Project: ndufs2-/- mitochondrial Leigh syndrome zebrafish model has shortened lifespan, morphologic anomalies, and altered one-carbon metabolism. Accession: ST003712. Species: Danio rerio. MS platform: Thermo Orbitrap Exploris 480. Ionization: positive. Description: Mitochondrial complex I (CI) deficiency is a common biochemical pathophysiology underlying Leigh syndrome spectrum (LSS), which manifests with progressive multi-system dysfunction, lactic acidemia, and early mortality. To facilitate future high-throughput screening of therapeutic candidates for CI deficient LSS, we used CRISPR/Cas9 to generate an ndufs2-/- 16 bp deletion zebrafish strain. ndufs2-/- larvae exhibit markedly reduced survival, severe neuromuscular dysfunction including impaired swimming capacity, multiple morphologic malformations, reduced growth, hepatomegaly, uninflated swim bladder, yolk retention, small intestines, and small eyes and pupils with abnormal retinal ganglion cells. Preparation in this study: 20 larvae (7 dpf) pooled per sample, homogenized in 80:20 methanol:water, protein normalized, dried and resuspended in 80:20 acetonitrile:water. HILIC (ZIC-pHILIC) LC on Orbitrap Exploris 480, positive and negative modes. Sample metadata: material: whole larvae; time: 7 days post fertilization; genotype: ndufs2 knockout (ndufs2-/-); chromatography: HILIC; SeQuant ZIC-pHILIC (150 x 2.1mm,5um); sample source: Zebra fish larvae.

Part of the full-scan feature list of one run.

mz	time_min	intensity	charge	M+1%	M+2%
89.071	0.59	1.6e6	-	-	-
147.077	0.59	6.6e5	-	-	-
212.044	0.59	5.2e5	-	-	-
207.018	0.59	4.7e5	1	8	33
193.002	0.59	4.6e5	-	-	-
148.061	0.59	4.6e5	-	-	-
130.050	0.59	3.4e5	-	-	-
131.082	0.59	2.5e5	-	-	-
128.071	0.59	2.1e5	-	-	-
86.060	0.59	1.7e5	-	-	-
174.128	0.59	1.6e5	-	-	-
187.127	0.59	1.4e5	-	-	-
230.958	0.59	1.4e5	-	-	-
154.073	0.59	1.2e5	-	-	-
158.154	0.59	1.2e5	-	-	-
169.134	0.59	9.3e4	-	-	-
234.078	0.62	7.6e5	-	-	-
214.984	0.62	2.2e5	-	-	-
171.132	0.62	2.0e5	-	-	-
194.998	0.62	1.7e5	-	-	-
127.123	0.62	9.7e4	-	-	-
262.865	0.62	8.6e4	-	-	-
117.102	0.62	8.4e4	-	-	-
310.202	0.64	1.4e5	-	-	-
102.128	0.64	1.3e5	-	-	-
101.071	0.64	1.3e5	-	-	-
137.046	0.64	9.9e4	-	-	-
112.896	0.67	4.1e5	-	-	-
96.922	0.67	3.3e5	-	-	-
125.071	0.67	2.3e5	-	-	-
99.055	0.67	1.8e5	-	-	-
111.055	0.67	1.8e5	-	-	-
88.051	0.67	1.6e5	-	-	-
80.948	0.67	1.5e5	-	-	-
172.117	0.67	1.2e5	-	-	-
204.087	0.67	1.2e5	-	-	-
104.071	0.69	9.3e5	-	-	-
90.055	0.69	5.9e5	-	-	-
165.114	0.69	5.2e5	-	-	-
185.165	0.69	4.2e5	-	-	-
230.140	0.69	3.8e5	1	13	-
157.170	0.69	3.8e5	-	-	-
166.098	0.69	3.4e5	-	-	-
156.077	0.69	2.8e5	-	-	-
208.118	0.69	2.7e5	-	-	-
83.061	0.69	2.1e5	-	-	-
136.112	0.69	2.1e5	-	-	-
208.170	0.69	2.0e5	1	18	-
143.082	0.69	1.7e5	-	-	-
166.108	0.69	1.5e5	-	-	-
815.702	0.69	1.4e5	1	51	-
114.893	0.69	1.4e5	-	-	-
248.170	0.69	1.4e5	-	-	-
98.919	0.69	1.1e5	-	-	-
153.139	0.69	1.0e5	-	-	-
147.113	0.69	9.7e4	-	-	-
227.212	0.69	8.7e4	-	-	-
130.086	0.69	8.5e4	-	-	-
250.051	0.71	9.3e5	-	-	-
210.080	0.71	6.9e5	1	9	6
88.112	0.71	3.5e5	-	-	-
178.123	0.71	3.3e5	1	16	-
226.192	0.71	3.2e5	-	-	-
172.153	0.71	1.8e5	-	-	-
166.087	0.71	1.7e5	-	-	-
207.124	0.71	1.5e5	-	-	-
97.040	0.71	1.4e5	-	-	-
230.248	0.71	1.4e5	-	-	-
167.079	0.71	1.4e5	-	-	-
267.186	0.71	1.0e5	-	-	-
290.270	0.71	9.6e4	-	-	-
217.105	0.71	9.5e4	-	-	-
248.036	0.71	8.4e4	-	-	-
171.113	0.74	1.6e6	-	-	-
150.113	0.74	7.3e5	-	-	-
122.082	0.74	2.3e5	-	-	-
90.091	0.74	1.8e5	-	-	-
190.108	0.74	1.1e5	-	-	-
207.160	0.74	9.6e4	-	-	-
246.243	0.74	9.3e4	-	-	-
88.076	0.76	4.6e5	-	-	-
100.087	0.76	1.4e5	-	-	-
162.076	0.76	1.4e5	-	-	-
152.082	0.76	1.2e5	-	-	-
139.123	0.76	1.2e5	-	-	-
148.097	0.76	9.2e4	-	-	-
198.160	0.79	4.9e5	-	-	-
274.275	0.79	4.9e5	-	-	-
134.118	0.79	2.1e5	-	-	-
556.531	0.81	9.7e5	1	42	53
603.536	0.81	9.0e5	-	-	-
665.534	0.81	6.5e5	-	-	-
86.097	0.81	4.0e5	-	-	-
437.194	0.83	1.2e6	-	-	-
520.510	0.83	1.1e6	-	-	-
313.274	0.83	1.1e6	-	-	-
688.609	0.83	9.1e5	-	-	-
341.306	0.83	8.4e5	-	-	-
355.285	0.83	8.4e5	-	-	-
610.185	0.83	7.9e5	-	-	-
653.572	0.83	6.7e5	-	-	-
628.552	0.83	6.7e5	-	-	-
387.311	0.83	6.4e5	-	-	-
538.520	0.83	5.4e5	-	-	-
656.583	0.83	4.6e5	-	-	-
663.455	0.83	4.2e5	-	-	-
684.204	0.83	4.0e5	-	-	-
281.139	0.86	1.1e6	-	-	-
881.590	0.86	8.0e5	-	-	-
647.445	0.86	6.1e5	-	-	-
716.484	0.86	5.1e5	-	-	-
706.477	0.86	4.5e5	-	-	-
728.589	0.86	4.2e5	-	-	-
703.217	0.86	3.8e5	-	-	-
760.558	0.88	1.1e6	-	-	-
633.429	0.88	1.1e6	-	-	-
84.286	0.88	9.7e5	-	-	-
86.729	0.88	8.9e5	-	-	-
480.328	0.88	8.2e5	-	-	-
387.194	0.88	7.9e5	-	-	-
663.440	0.88	7.8e5	-	-	-
735.497	0.88	7.6e5	-	-	-
691.471	0.88	7.5e5	-	-	-
399.251	0.88	7.5e5	-	-	-
806.538	0.88	6.5e5	-	-	-
524.354	0.88	6.3e5	-	-	-
226.776	0.88	6.0e5	-	-	-
652.776	0.88	5.5e5	-	-	-
614.416	0.88	5.3e5	-	-	-
730.825	0.88	5.2e5	-	-	-
546.367	0.88	5.1e5	-	-	-
495.333	0.88	5.1e5	-	-	-
657.113	0.88	5.0e5	3	99	-
803.541	0.88	5.0e5	-	-	-
672.123	0.88	4.9e5	-	-	-
640.438	0.88	4.3e5	-	-	-
662.433	0.88	4.1e5	-	-	-
844.526	0.90	1.8e6	1	54	-
84.621	0.90	1.4e6	-	-	-
677.454	0.90	1.4e6	-	-	-
823.605	0.90	1.2e6	-	-	-
806.595	0.90	1.2e6	-	-	-
857.589	0.90	1.1e6	-	-	-
531.362	0.90	9.6e5	-	-	-
611.416	0.90	9.3e5	-	-	-
765.563	0.90	8.3e5	-	-	-
848.618	0.90	7.7e5	-	-	-
696.802	0.90	7.7e5	-	-	-
826.539	0.90	7.5e5	1	60	-
575.388	0.90	7.4e5	-	-	-
797.590	0.90	7.2e5	-	-	-
770.511	0.90	7.2e5	-	-	-
752.501	0.90	7.0e5	-	-	-
797.626	0.90	6.6e5	-	-	-
695.462	0.90	6.6e5	-	-	-
509.349	0.90	6.4e5	-	-	-
87.401	0.90	6.3e5	-	-	-
796.622	0.90	6.0e5	-	-	-
828.613	0.90	5.8e5	-	-	-
816.648	0.90	5.7e5	-	-	-
765.507	0.90	5.7e5	-	-	-
440.359	0.90	5.5e5	-	-	-
684.563	0.90	5.2e5	-	-	-
484.385	0.90	5.1e5	-	-	-
618.407	0.90	5.0e5	-	-	-
662.694	0.90	5.0e5	-	-	-
779.524	0.90	4.9e5	-	-	-
760.176	0.90	4.8e5	-	-	-
866.631	0.90	4.7e5	-	-	-
839.636	0.90	4.5e5	-	-	-
488.325	0.90	4.2e5	-	-	-
190.147	0.90	4.0e5	-	-	-
701.139	0.90	3.9e5	-	-	-
735.822	0.90	3.7e5	-	-	-
678.479	0.90	3.5e5	-	-	-
530.354	0.90	3.5e5	-	-	-
84.509	0.93	1.9e6	-	-	-
89.619	0.93	1.2e6	-	-	-
748.577	0.93	1.2e6	-	-	-
641.426	0.93	6.6e5	-	-	-
560.383	0.93	6.3e5	-	-	-
699.469	0.93	6.2e5	-	-	-
553.375	0.93	5.8e5	-	-	-
655.442	0.93	5.6e5	-	-	-
517.346	0.93	4.7e5	-	-	-
528.411	0.93	4.6e5	-	-	-
647.938	0.93	4.4e5	-	-	-
502.341	0.93	4.4e5	-	-	-
788.523	0.93	3.9e5	-	-	-
605.399	0.93	3.8e5	-	-	-
633.177	0.93	3.8e5	-	-	-
730.539	0.95	1.8e6	1	47	-
372.348	0.95	1.7e6	-	-	-
794.608	0.95	1.4e6	1	58	-
836.524	0.95	1.0e6	1	62	-
708.475	0.95	9.1e5	-	-	-
795.608	0.95	8.4e5	-	-	-
451.307	0.95	8.4e5	-	-	-
739.511	0.95	8.4e5	-	-	-
619.414	0.95	7.5e5	-	-	-
89.843	0.95	7.4e5	-	-	-
604.409	0.95	7.1e5	-	-	-
664.448	0.95	6.6e5	-	-	-
87.625	0.95	6.2e5	-	-	-
589.403	0.95	5.8e5	-	-	-
561.372	0.95	5.7e5	-	-	-
473.320	0.95	5.6e5	-	-	-
401.382	0.95	5.4e5	-	-	-
686.463	0.95	4.8e5	-	-	-
87.177	0.95	4.6e5	-	-	-
88.066	0.95	4.5e5	-	-	-
466.312	0.95	4.5e5	-	-	-
92.846	0.95	4.5e5	-	-	-
797.531	0.95	4.3e5	-	-	-
228.196	0.95	4.0e5	-	-	-
616.464	0.95	3.7e5	-	-	-
560.365	0.95	3.4e5	-	-	-
831.574	0.98	1.9e6	-	-	-
796.586	0.98	1.6e6	-	-	-
856.587	0.98	1.6e6	-	-	-
814.634	0.98	1.5e6	1	52	70
829.556	0.98	1.5e6	-	-	-
764.560	0.98	1.5e6	-	-	-
818.607	0.98	1.3e6	1	52	-
812.607	0.98	1.3e6	-	-	-
719.542	0.98	1.2e6	-	-	-
862.633	0.98	1.2e6	1	48	-
818.571	0.98	1.2e6	1	41	-
89.730	0.98	1.2e6	-	-	-
778.576	0.98	1.1e6	-	-	-
770.570	0.98	1.1e6	-	-	-
92.734	0.98	1.1e6	-	-	-
745.595	0.98	1.0e6	-	-	-
81.395	0.98	1.0e6	-	-	-
650.433	0.98	1.0e6	1	62	-
694.459	0.98	9.6e5	-	-	-
606.407	0.98	9.4e5	-	-	-
771.574	0.98	9.3e5	-	-	-
764.599	0.98	9.2e5	-	-	-
86.953	0.98	7.3e5	-	-	-
704.523	0.98	7.2e5	-	-	-
690.544	0.98	6.9e5	-	-	-
716.560	0.98	6.7e5	-	-	-
510.339	0.98	6.1e5	-	-	-
692.131	0.98	5.5e5	3	123	-
701.474	0.98	5.5e5	-	-	-
667.451	0.98	5.5e5	-	-	-
532.352	0.98	5.4e5	-	-	-
86.840	0.98	5.3e5	-	-	-
670.447	0.98	5.1e5	-	-	-
524.856	0.98	4.8e5	-	-	-
839.611	0.98	4.1e5	-	-	-
768.496	0.98	3.8e5	-	-	-
114.092	0.98	3.5e5	-	-	-
818.511	1.00	3.8e5	-	-	-
445.289	1.00	2.8e5	-	-	-
794.597	1.02	1.9e6	-	-	-
798.602	1.02	7.2e5	-	-	-
790.608	1.02	7.0e5	-	-	-
892.655	1.02	6.3e5	1	51	-
664.620	1.02	5.6e5	-	-	-
583.386	1.02	5.3e5	-	-	-
655.814	1.02	5.0e5	-	-	-
423.276	1.02	4.6e5	-	-	-
724.470	1.02	4.6e5	-	-	-
750.506	1.02	3.6e5	-	-	-
387.311	1.02	3.5e5	-	-	-
84.286	1.05	1.9e6	-	-	-
822.603	1.05	1.7e6	-	-	-
806.545	1.05	1.6e6	-	-	-
795.574	1.05	1.5e6	-	-	-
86.729	1.05	1.5e6	-	-	-
747.610	1.05	1.4e6	1	22	-
821.626	1.05	1.2e6	-	-	-
754.539	1.05	1.2e6	1	48	-
769.594	1.05	1.1e6	-	-	-
592.391	1.05	9.6e5	-	-	-
84.733	1.05	9.1e5	-	-	-
806.599	1.05	8.4e5	-	-	-
673.425	1.05	8.2e5	-	-	-
81.619	1.05	7.9e5	-	-	-
89.842	1.05	7.6e5	-	-	-
779.579	1.05	7.5e5	-	-	-
680.443	1.05	7.2e5	-	-	-
620.422	1.05	7.0e5	-	-	-
84.398	1.05	7.0e5	-	-	-
512.468	1.05	6.9e5	-	-	-
638.405	1.05	6.1e5	-	-	-
474.328	1.05	5.8e5	-	-	-
664.821	1.05	5.0e5	-	-	-
860.618	1.05	5.0e5	-	-	-
740.465	1.05	4.8e5	-	-	-
737.580	1.05	4.3e5	-	-	-
430.302	1.05	4.1e5	-	-	-
599.504	1.05	4.1e5	-	-	-
81.507	1.05	3.8e5	-	-	-
190.147	1.05	3.7e5	-	-	-
738.508	1.07	1.5e6	-	-	-
652.412	1.07	1.3e6	-	-	-
790.539	1.07	1.1e6	-	-	-
518.354	1.07	1.0e6	-	-	-
708.545	1.07	9.9e5	-	-	-
548.365	1.07	9.3e5	1	46	-
562.381	1.07	9.1e5	-	-	-
802.537	1.07	8.5e5	-	-	-
636.417	1.07	8.3e5	1	47	-
534.349	1.07	8.1e5	-	-	-
796.527	1.07	7.7e5	-	-	-
704.560	1.07	7.2e5	-	-	-
838.634	1.07	7.2e5	-	-	-
696.438	1.07	7.1e5	-	-	-
904.593	1.07	7.1e5	-	-	-
738.485	1.07	6.5e5	-	-	-
760.621	1.07	6.0e5	-	-	-
785.654	1.07	5.5e5	-	-	-
777.621	1.07	4.9e5	-	-	-
692.523	1.07	4.4e5	-	-	-
858.602	1.07	4.1e5	-	-	-
710.454	1.07	3.6e5	-	-	-
646.809	1.07	3.3e5	-	-	-
460.312	1.10	1.1e6	-	-	-
838.607	1.10	9.4e5	-	-	-
700.042	1.10	6.7e5	-	-	-
600.882	1.10	5.8e5	-	-	-
806.606	1.10	5.7e5	-	-	-
622.401	1.10	5.7e5	-	-	-
666.428	1.10	5.0e5	-	-	-
706.585	1.10	4.7e5	-	-	-
717.527	1.10	4.6e5	-	-	-
607.410	1.10	3.8e5	-	-	-
811.594	1.10	3.8e5	-	-	-
158.154	1.12	7.9e5	-	-	-
456.405	1.14	1.7e6	1	31	-
608.386	1.14	1.6e6	1	34	-
504.339	1.14	1.2e6	1	28	-
813.686	1.14	1.1e6	-	-	-
625.520	1.14	1.1e6	-	-	-
706.595	1.14	1.1e6	-	-	-
416.286	1.14	9.9e5	-	-	-
402.270	1.14	9.8e5	-	-	-
791.543	1.14	8.6e5	-	-	-
811.670	1.14	8.3e5	-	-	-
578.375	1.14	8.2e5	-	-	-
484.437	1.14	6.8e5	-	-	-
723.516	1.14	6.5e5	-	-	-
762.544	1.14	6.4e5	-	-	-
902.577	1.14	4.1e5	-	-	-
540.499	1.14	4.0e5	-	-	-
844.655	1.14	3.6e5	-	-	-
768.581	1.14	2.8e5	-	-	-
689.560	1.17	1.2e6	-	-	-
446.297	1.17	8.1e5	-	-	-
713.560	1.17	7.7e5	-	-	-
652.539	1.17	7.3e5	-	-	-
372.260	1.17	7.2e5	-	-	-
802.633	1.17	4.4e5	-	-	-
328.234	1.17	4.4e5	-	-	-
490.323	1.19	7.9e5	-	-	-
346.234	1.19	4.5e5	-	-	-
792.623	1.19	4.2e5	-	-	-
88.112	1.19	4.0e5	-	-	-
743.542	1.19	3.1e5	-	-	-
472.343	1.22	1.2e6	-	-	-
358.244	1.22	9.9e5	-	-	-
777.563	1.22	9.1e5	-	-	-
731.607	1.22	7.3e5	-	-	-
724.529	1.22	6.7e5	-	-	-
741.526	1.22	6.0e5	-	-	-
676.548	1.22	5.4e5	-	-	-
453.210	1.22	5.1e5	-	-	-
814.689	1.22	4.8e5	-	-	-
178.123	1.22	4.0e5	-	-	-
905.596	1.22	3.6e5	-	-	-
795.564	1.22	3.4e5	-	-	-
459.281	1.22	3.1e5	-	-	-
602.375	1.24	8.4e5	-	-	-
415.254	1.24	7.7e5	-	-	-
217.155	1.24	7.5e5	-	-	-
717.591	1.24	7.4e5	1	65	-
646.401	1.24	4.2e5	-	-	-
297.191	1.24	4.1e5	-	-	-
714.563	1.24	3.4e5	-	-	-
441.369	1.24	2.9e5	-	-	-
371.228	1.26	1.4e6	1	19	-
722.513	1.26	1.3e6	-	-	-
424.343	1.26	1.1e6	1	28	-
314.218	1.26	7.1e5	-	-	-
446.327	1.26	5.7e5	-	-	-
172.133	1.26	4.9e5	-	-	-
226.192	1.26	3.8e5	-	-	-
627.535	1.29	1.3e6	1	50	-
760.563	1.29	1.0e6	-	-	-
623.504	1.29	8.8e5	-	-	-
552.403	1.29	8.1e5	-	-	-
409.184	1.29	7.2e5	-	-	-
521.337	1.29	7.1e5	-	-	-
84.948	1.29	5.1e5	-	-	-
443.385	1.29	5.0e5	-	-	-
393.210	1.29	3.2e5	-	-	-
341.218	1.29	2.6e5	-	-	-
